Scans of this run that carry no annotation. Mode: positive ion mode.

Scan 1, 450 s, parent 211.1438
86.098, 11 | 138.119, 3 | 155.081, 3 | 167.033, 4 | 173.105, 4 | 178.107, 4 | 185.164, 5 | 211.146, 100

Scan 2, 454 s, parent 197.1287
139.086, 8 | 141.137, 7 | 147.116, 9 | 154.082, 7 | 154.102, 7 | 155.935, 9 | 169.133, 10 | 194.992, 8 | 197.126, 100

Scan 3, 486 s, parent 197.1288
84.083, 9 | 85.029, 7 | 99.038, 10 | 100.074, 8 | 109.104, 7 | 123.093, 7 | 124.100, 7 | 124.113, 7 | 155.080, 7 | 160.958, 12
197.131, 100

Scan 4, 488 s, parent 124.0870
107.060, 6 | 124.087, 100

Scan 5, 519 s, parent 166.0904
83.063, 11 | 103.055, 7 | 107.047, 6 | 108.043, 13 | 109.073, 11 | 120.082, 100 | 124.047, 4 | 124.068, 10 | 124.098, 11 | 125.065, 6
125.085, 6 | 126.041, 7 | 126.100, 11 | 139.116, 6 | 148.087, 9 | 149.076, 13 | 166.090, 35

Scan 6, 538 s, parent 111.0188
77.941, 16 | 78.995, 14 | 83.054, 13 | 83.996, 13 | 87.002, 6 | 88.001, 100 | 89.004, 13 | 93.047, 12 | 97.009, 61 | 98.007, 21
100.009, 18 | 106.013, 21 | 107.011, 14 | 109.019, 15 | 109.073, 16

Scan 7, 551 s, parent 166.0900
83.060, 11 | 85.073, 6 | 107.074, 10 | 118.060, 4 | 120.080, 100 | 122.099, 7 | 124.050, 5 | 124.088, 10 | 125.090, 6 | 125.110, 4
139.125, 6 | 147.099, 7 | 148.091, 7

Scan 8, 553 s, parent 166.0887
83.059, 8 | 84.043, 7 | 93.067, 4 | 103.051, 7 | 120.080, 100 | 121.081, 7 | 124.081, 6 | 125.081, 16 | 126.073, 10 | 131.044, 7
132.067, 8 | 137.102, 10 | 139.123, 5 | 148.084, 13 | 149.045, 6

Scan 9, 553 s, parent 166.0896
103.055, 10 | 109.036, 13 | 110.051, 5 | 120.080, 100 | 121.085, 11 | 123.076, 8 | 124.087, 52 | 125.086, 11 | 126.099, 7 | 127.079, 10
138.111, 11 | 139.971, 8 | 149.035, 6 | 149.064, 5 | 151.049, 10

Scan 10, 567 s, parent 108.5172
88.004, 100

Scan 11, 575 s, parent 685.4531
99.043, 2 | 124.088, 2 | 141.001, 3 | 180.877, 2 | 182.862, 2 | 183.057, 2 | 183.796, 3 | 193.088, 3 | 209.049, 2 | 261.144, 3
262.131, 2 | 282.277, 3 | 299.280, 2 | 313.945, 2 | 362.884, 2 | 385.159, 3 | 409.082, 2 | 417.239, 2 | 434.256, 2 | 445.170, 2
551.365, 2 | 552.338, 3 | 565.585, 2 | 566.603, 2 | 584.535, 1 | 625.574, 1 | 625.987, 2 | 630.495, 2 | 665.470, 2 | 670.602, 3
671.612, 2 | 673.542, 2 | 682.343, 3 | 683.021, 2 | 683.540, 1 | 685.454, 100

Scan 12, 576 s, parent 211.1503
86.098, 22 | 98.064, 9 | 107.095, 5 | 109.100, 5 | 123.111, 3 | 133.107, 4 | 136.049, 5 | 138.129, 3 | 152.158, 4 | 153.134, 4
170.087, 3 | 172.986, 3 | 177.034, 4 | 187.104, 5 | 193.173, 3 | 195.126, 4 | 209.133, 5 | 211.149, 100

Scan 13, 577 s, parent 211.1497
86.099, 23 | 97.077, 6 | 98.060, 9 | 99.046, 16 | 100.030, 5 | 114.094, 11 | 126.080, 11 | 138.133, 5 | 139.048, 3 | 155.160, 8
168.065, 5 | 170.184, 6 | 194.058, 10 | 211.150, 100

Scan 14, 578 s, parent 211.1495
83.051, 6 | 86.095, 13 | 126.067, 9 | 126.091, 14 | 129.144, 9 | 149.086, 7 | 153.169, 7 | 154.094, 6 | 155.095, 4 | 167.098, 6
183.151, 10 | 193.065, 6 | 195.066, 10 | 211.147, 100

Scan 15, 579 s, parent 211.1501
81.038, 8 | 86.098, 45 | 97.110, 9 | 124.114, 6 | 139.094, 8 | 151.070, 10 | 151.090, 9 | 153.165, 7 | 154.081, 5 | 169.139, 8
183.152, 10 | 184.158, 5 | 209.159, 7 | 211.150, 100

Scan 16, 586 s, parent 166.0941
82.945, 8 | 83.062, 9 | 111.076, 7 | 120.084, 100 | 121.080, 22 | 122.084, 4 | 123.065, 9 | 123.095, 15 | 124.036, 10 | 124.088, 63
125.081, 8 | 131.054, 9 | 131.103, 9 | 137.096, 7 | 139.125, 6 | 148.089, 16 | 149.073, 39 | 150.057, 6 | 164.086, 10

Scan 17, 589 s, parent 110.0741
79.001, 19 | 87.006, 18 | 88.006, 33 | 93.004, 21 | 93.071, 7 | 97.012, 26 | 106.014, 22 | 107.018, 8 | 110.075, 100

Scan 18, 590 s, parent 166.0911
83.062, 3 | 103.058, 5 | 120.084, 100 | 121.088, 7 | 124.090, 14 | 125.087, 6 | 126.089, 3 | 131.053, 8 | 149.059, 4

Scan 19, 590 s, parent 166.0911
93.070, 3 | 103.055, 6 | 107.053, 5 | 120.084, 100 | 121.088, 8 | 124.088, 11 | 125.078, 5 | 148.095, 3 | 149.061, 6 | 166.095, 32

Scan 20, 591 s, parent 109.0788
79.003, 7 | 80.053, 9 | 80.942, 7 | 83.070, 8 | 109.078, 100

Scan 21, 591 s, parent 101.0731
89.006, 13 | 101.072, 100

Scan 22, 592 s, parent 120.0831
79.020, 9 | 103.056, 24 | 105.072, 26 | 112.984, 8 | 117.057, 9 | 120.085, 100

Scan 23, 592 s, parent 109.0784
88.005, 13 | 95.062, 4 | 97.009, 11 | 106.018, 8 | 109.078, 100

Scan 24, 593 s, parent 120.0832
103.055, 5 | 105.082, 11 | 106.993, 5 | 109.104, 15 | 120.084, 100

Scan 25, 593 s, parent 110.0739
76.999, 9 | 82.041, 10 | 88.005, 28 | 91.018, 22 | 92.052, 8 | 93.045, 5 | 97.009, 9 | 98.001, 14 | 100.036, 15 | 110.075, 100

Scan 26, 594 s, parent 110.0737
88.004, 7 | 93.048, 12 | 94.070, 8 | 94.126, 3 | 97.010, 12 | 100.015, 24 | 106.016, 7 | 110.074, 100

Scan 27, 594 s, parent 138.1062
99.060, 9 | 110.072, 12 | 121.075, 7 | 122.096, 11 | 138.106, 100

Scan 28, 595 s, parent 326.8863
90.978, 100 | 91.982, 11 | 113.102, 9 | 123.048, 10 | 148.092, 6 | 158.964, 31 | 183.148, 12 | 190.097, 14 | 193.085, 8 | 233.906, 10
240.885, 18 | 242.111, 12 | 243.890, 9 | 255.126, 14 | 261.902, 12 | 282.326, 9 | 283.133, 12 | 287.002, 11 | 325.135, 11 | 325.159, 25
325.201, 6 | 325.241, 12 | 325.343, 6

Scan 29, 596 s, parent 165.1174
80.930, 3 | 80.952, 4 | 83.062, 28 | 84.050, 8 | 103.056, 9 | 106.069, 3 | 108.011, 4 | 108.044, 5 | 120.085, 58 | 121.081, 8
122.091, 5 | 123.092, 5 | 124.088, 55 | 125.085, 22 | 125.108, 6 | 126.068, 7 | 135.970, 5 | 136.077, 7 | 138.105, 5 | 141.068, 7
147.096, 16 | 148.092, 10 | 149.076, 10 | 151.074, 4 | 165.115, 100

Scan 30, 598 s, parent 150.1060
78.044, 5 | 80.955, 4 | 82.943, 5 | 83.060, 5 | 95.064, 5 | 108.907, 5 | 109.054, 5 | 109.077, 9 | 110.088, 18 | 133.074, 7
134.083, 8 | 136.098, 6 | 150.106, 100

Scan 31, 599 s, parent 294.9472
83.099, 14 | 90.978, 100 | 99.123, 13 | 111.121, 11 | 142.161, 12 | 158.968, 47 | 160.974, 8 | 161.020, 11 | 173.128, 15 | 174.091, 13
179.069, 7 | 179.185, 7 | 181.080, 8 | 186.122, 8 | 195.085, 10 | 210.103, 9 | 211.109, 7 | 226.049, 6 | 226.958, 27 | 233.138, 23
237.115, 8 | 245.124, 8 | 253.149, 9 | 254.308, 12 | 256.266, 9 | 259.275, 7 | 293.126, 9 | 293.176, 17

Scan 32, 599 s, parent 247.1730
79.049, 4 | 80.043, 6 | 82.065, 5 | 85.103, 4 | 107.061, 6 | 109.079, 5 | 124.090, 100 | 147.116, 4 | 148.092, 11 | 164.117, 4
171.093, 4 | 189.119, 8 | 190.128, 5 | 206.084, 4 | 206.141, 4 | 230.149, 4

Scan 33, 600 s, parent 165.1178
83.059, 21 | 84.059, 6 | 106.071, 3 | 107.062, 9 | 120.081, 4 | 121.066, 5 | 121.078, 4 | 123.090, 9 | 124.090, 11 | 125.083, 28
126.129, 4 | 132.069, 3 | 137.076, 3 | 137.113, 5 | 147.094, 17 | 148.093, 33 | 149.084, 13 | 149.100, 8 | 163.096, 8 | 165.117, 100

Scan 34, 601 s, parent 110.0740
83.000, 8 | 83.053, 4 | 93.046, 4 | 110.074, 100

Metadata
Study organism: Homo sapiens
Mass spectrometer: maXis
This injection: medium: tryptic soy broth; material: culture supernatant; method: C18 reverse phase, positive ESI, maXis Impact HD; setting: anaerobic; extract: SPE, 100% methanol elution
Title: HMP cultures full set
